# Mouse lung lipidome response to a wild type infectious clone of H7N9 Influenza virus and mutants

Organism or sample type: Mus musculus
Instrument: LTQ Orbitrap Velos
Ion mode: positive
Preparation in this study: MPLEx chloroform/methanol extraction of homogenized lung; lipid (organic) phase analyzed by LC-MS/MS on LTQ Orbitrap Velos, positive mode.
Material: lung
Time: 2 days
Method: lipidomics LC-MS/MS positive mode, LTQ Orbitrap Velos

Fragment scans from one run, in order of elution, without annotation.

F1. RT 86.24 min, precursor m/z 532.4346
{515.3666, 999}, {514.4090, 459}, {433.3629, 277}, {472.3674, 154}, {474.2450, 101}, {496.5025, 87}, {447.3509, 71}, {475.3264, 66}, {497.2995, 64}, {402.2188, 47}, {445.5450, 44}, {473.1870, 41}, {255.0528, 40}, {375.2392, 39}

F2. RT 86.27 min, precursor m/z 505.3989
{487.5328, 999}, {445.3947, 453}, {447.2352, 410}, {488.3509, 205}, {417.2906, 184}, {486.7684, 166}, {403.3291, 165}, {459.5266, 128}, {389.3221, 116}, {496.7090, 110}, {469.4061, 101}, {311.1195, 93}, {462.9412, 90}, {443.4887, 89}

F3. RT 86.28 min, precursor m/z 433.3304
{289.0559, 999}, {275.0390, 919}, {141.0757, 609}, {320.8925, 583}, {127.0147, 538}, {322.8868, 348}, {293.1369, 307}, {307.1492, 244}, {415.3340, 213}, {148.9670, 175}, {99.0610, 168}, {318.9661, 70}, {416.2916, 66}, {210.9426, 57}

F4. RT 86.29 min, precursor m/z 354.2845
{103.0496, 999}, {175.1100, 690}, {337.2495, 311}, {335.3262, 16}

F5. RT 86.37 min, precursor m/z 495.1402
{259.0647, 999}, {439.2026, 258}, {383.1403, 125}, {327.0779, 25}, {217.0176, 18}, {100.1121, 12}, {156.9601, 11}

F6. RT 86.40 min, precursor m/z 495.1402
{258.9856, 999}, {439.1698, 206}, {477.3999, 68}, {476.3477, 38}, {435.2368, 37}, {437.0448, 18}, {478.4254, 17}, {453.3231, 10}

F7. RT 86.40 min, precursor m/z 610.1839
{355.0694, 999}, {285.0093, 279}, {221.0839, 274}, {299.0614, 184}, {281.0508, 152}, {149.0447, 146}, {239.0946, 118}, {283.2630, 115}, {400.9844, 108}, {415.0358, 89}, {418.9947, 65}, {266.9987, 52}, {344.9763, 51}, {100.1122, 34}

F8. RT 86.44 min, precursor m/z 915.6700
{469.3267, 999}, {897.8495, 110}, {855.8000, 62}, {857.4713, 40}, {896.8716, 34}, {455.3452, 25}, {898.8005, 24}, {879.9965, 21}, {754.8213, 20}, {733.5764, 17}, {811.8932, 17}, {617.7957, 17}, {483.3791, 16}, {830.4932, 15}

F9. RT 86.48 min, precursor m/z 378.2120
{360.2694, 999}, {361.1801, 751}, {318.1446, 311}, {319.1930, 252}, {113.0065, 244}, {343.2740, 210}, {99.0479, 208}, {100.1063, 192}, {320.1986, 180}, {123.1362, 165}, {248.0946, 153}, {101.0553, 138}, {114.9593, 133}, {97.1267, 128}

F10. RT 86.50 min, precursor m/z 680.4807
{662.5122, 999}, {663.5591, 445}, {624.4869, 279}, {627.0130, 144}, {620.4946, 127}, {606.4720, 106}, {608.4869, 100}, {622.7340, 84}, {644.8490, 79}, {621.3963, 56}, {645.6979, 51}, {568.3593, 49}, {617.8456, 45}, {492.4401, 44}

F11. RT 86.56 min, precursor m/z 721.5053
{184.0730, 999}, {185.0768, 164}, {147.0998, 54}, {591.7702, 53}, {330.2389, 47}, {118.0375, 46}, {104.1263, 46}, {172.0669, 44}, {248.0774, 43}

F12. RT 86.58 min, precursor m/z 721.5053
{703.6101, 999}, {661.4955, 695}, {184.0099, 292}, {685.5947, 214}, {597.5394, 186}, {704.6312, 185}, {633.5117, 175}, {647.4541, 169}, {663.4257, 160}, {591.3917, 153}, {517.3698, 141}, {679.3920, 119}, {559.3550, 112}, {354.1974, 107}
